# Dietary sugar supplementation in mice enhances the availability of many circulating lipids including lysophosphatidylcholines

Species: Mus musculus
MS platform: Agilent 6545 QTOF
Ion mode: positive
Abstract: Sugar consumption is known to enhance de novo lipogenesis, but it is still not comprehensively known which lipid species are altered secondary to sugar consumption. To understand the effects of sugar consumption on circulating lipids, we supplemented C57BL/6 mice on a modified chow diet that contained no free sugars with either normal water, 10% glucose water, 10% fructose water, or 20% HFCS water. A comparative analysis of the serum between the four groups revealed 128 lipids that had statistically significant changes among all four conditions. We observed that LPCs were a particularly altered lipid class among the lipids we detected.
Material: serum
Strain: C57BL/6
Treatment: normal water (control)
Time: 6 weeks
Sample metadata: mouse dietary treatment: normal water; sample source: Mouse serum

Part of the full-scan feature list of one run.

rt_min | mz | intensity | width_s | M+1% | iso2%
23.34 | 905.8 | 4.1e2 | 3 | - | -
23.35 | 283.3 | 8.6e2 | 8 | - | -
23.35 | 960.8 | 3.7e2 | 8 | - | -
23.35 | 826.7 | 3.5e2 | 4 | - | -
23.35 | 515.4 | 5.1e2 | 13 | - | -
23.36 | 904.8 | 8.7e2 | 6 | - | -
23.37 | 825.7 | 6.6e2 | 5 | - | -
23.37 | 867.7 | 4.4e2 | 4 | - | -
23.38 | 903.8 | 3.9e2 | 5 | - | -
23.40 | 1202.3 | 8.2e2 | 5 | 113 | -
23.40 | 962.7 | 7.3e2 | 11 | 68 | -
23.40 | 1229.3 | 5.0e2 | 3 | 111 | -
23.40 | 573.5 | 3.0e2 | 2 | - | -
23.40 | 792.6 | 2.8e2 | 5 | - | -
23.40 | 971.8 | 4.8e2 | 16 | - | -
23.40 | 748.5 | 3.4e2 | 8 | - | -
23.41 | 893.7 | 1.6e3 | 7 | 59 | -
23.41 | 945.7 | 8.1e2 | 9 | - | -
23.41 | 920.8 | 5.6e2 | 3 | - | -
23.42 | 575.5 | 1.8e3 | 5 | 37 | -
23.42 | 599.5 | 1.1e3 | 5 | - | -
23.42 | 914.8 | 1.1e3 | 6 | 47 | -
23.42 | 855.7 | 6.4e2 | 5 | 66 | -
23.43 | 934.9 | 3.3e2 | 4 | 73 | -
23.43 | 1056.9 | 2.9e2 | 4 | - | -
23.45 | 913.8 | 6.9e2 | 18 | - | -
23.45 | 940.8 | 4.8e2 | 6 | - | -
23.45 | 936.8 | 4.4e2 | 5 | - | -
23.45 | 960.9 | 3.2e2 | 4 | - | -
23.45 | 1043.9 | 6.1e2 | 5 | - | -
23.45 | 1000.8 | 3.4e2 | 11 | - | -
23.45 | 852.8 | 3.1e2 | 8 | - | -
23.45 | 859.8 | 2.7e2 | 4 | - | -
23.46 | 600.5 | 5.7e2 | 4 | - | -
23.47 | 601.5 | 6.7e2 | 5 | - | -
23.47 | 714.6 | 4.1e2 | 4 | - | -
23.47 | 880.7 | 4.0e2 | 2 | - | -
23.47 | 939.8 | 3.8e2 | 6 | - | -
23.48 | 978.8 | 9.0e2 | 5 | - | -
23.48 | 782.7 | 5.3e2 | 10 | 56 | -
23.48 | 809.7 | 4.9e2 | 7 | - | -
23.48 | 996.8 | 4.2e2 | 3 | - | -
23.49 | 937.8 | 5.8e2 | 9 | 72 | -
23.49 | 955.9 | 5.7e2 | 4 | - | -
23.49 | 577.5 | 5.2e2 | 5 | - | -
23.50 | 369.4 | 5.1e2 | 8 | - | -
23.50 | 1012.7 | 5.7e2 | 6 | 52 | -
23.50 | 1004.9 | 3.0e2 | 3 | - | -
23.50 | 892.8 | 2.7e2 | 3 | - | -
23.51 | 808.7 | 9.9e2 | 7 | - | -
23.51 | 429.4 | 4.4e2 | 25 | - | -
23.52 | 931.8 | 8.6e2 | 2 | - | -
23.52 | 952.8 | 7.5e2 | 6 | - | -
23.52 | 283.3 | 7.2e2 | 6 | - | -
23.52 | 963.8 | 3.6e2 | 5 | - | -
23.52 | 908.6 | 3.2e2 | 8 | - | -
23.53 | 878.8 | 5.2e2 | 8 | 85 | -
23.54 | 1045.9 | 5.1e2 | 7 | - | -
23.54 | 1126.0 | 2.9e2 | 3 | - | -
23.55 | 904.8 | 1.7e3 | 5 | 52 | -
23.55 | 792.6 | 3.8e2 | 13 | - | -
23.56 | 1044.9 | 6.9e2 | 6 | - | -
23.56 | 501.4 | 6.8e2 | 15 | - | -
23.56 | 839.7 | 6.3e2 | 5 | 58 | -
23.56 | 528.6 | 4.3e2 | 4 | - | -
23.57 | 865.7 | 1.0e3 | 5 | 57 | -
23.58 | 283.3 | 9.2e2 | 7 | - | -
23.58 | 487.4 | 4.4e2 | 13 | - | -
23.59 | 891.7 | 8.4e2 | 7 | 58 | -
23.59 | 1277.4 | 8.1e2 | 4 | 106 | -
23.59 | 1276.4 | 6.1e2 | 5 | - | -
23.60 | 1303.4 | 4.8e2 | 4 | 125 | -
23.61 | 988.7 | 6.0e2 | 8 | - | -
23.62 | 919.7 | 6.5e2 | 5 | 79 | -
23.62 | 997.9 | 5.4e2 | 4 | - | -
23.62 | 954.8 | 4.7e2 | 5 | - | -
23.62 | 962.7 | 3.9e2 | 3 | - | -
23.62 | 914.8 | 3.4e2 | 4 | - | -
23.64 | 939.8 | 4.1e2 | 14 | - | -
23.64 | 1021.9 | 1.1e3 | 8 | 43 | -
23.64 | 997.9 | 6.8e2 | 3 | - | -
23.64 | 989.7 | 3.7e2 | 5 | - | -
23.65 | 936.8 | 1.0e3 | 7 | 91 | -
23.65 | 686.6 | 5.7e2 | 6 | 52 | -
23.65 | 1014.7 | 3.9e2 | 7 | - | -
23.65 | 1035.9 | 3.9e2 | 11 | - | -
23.65 | 987.7 | 3.5e2 | 4 | - | -
23.65 | 966.8 | 3.0e2 | 4 | - | -
23.66 | 796.7 | 1.8e3 | 5 | 62 | 18
23.66 | 827.7 | 1.2e3 | 3 | 56 | -
23.66 | 1157.0 | 1.0e3 | 5 | 86 | -
23.66 | 866.8 | 9.4e2 | 4 | 66 | -
23.66 | 515.4 | 5.0e2 | 13 | - | -
23.66 | 946.7 | 4.0e2 | 6 | - | -
23.66 | 678.5 | 3.2e2 | 6 | - | -
23.67 | 906.8 | 1.3e3 | 5 | - | -
23.68 | 1055.9 | 7.5e2 | 5 | 67 | -
23.68 | 367.3 | 3.9e2 | 4 | - | -
23.68 | 478.4 | 3.4e2 | 13 | - | -
23.68 | 978.8 | 3.3e2 | 7 | - | -
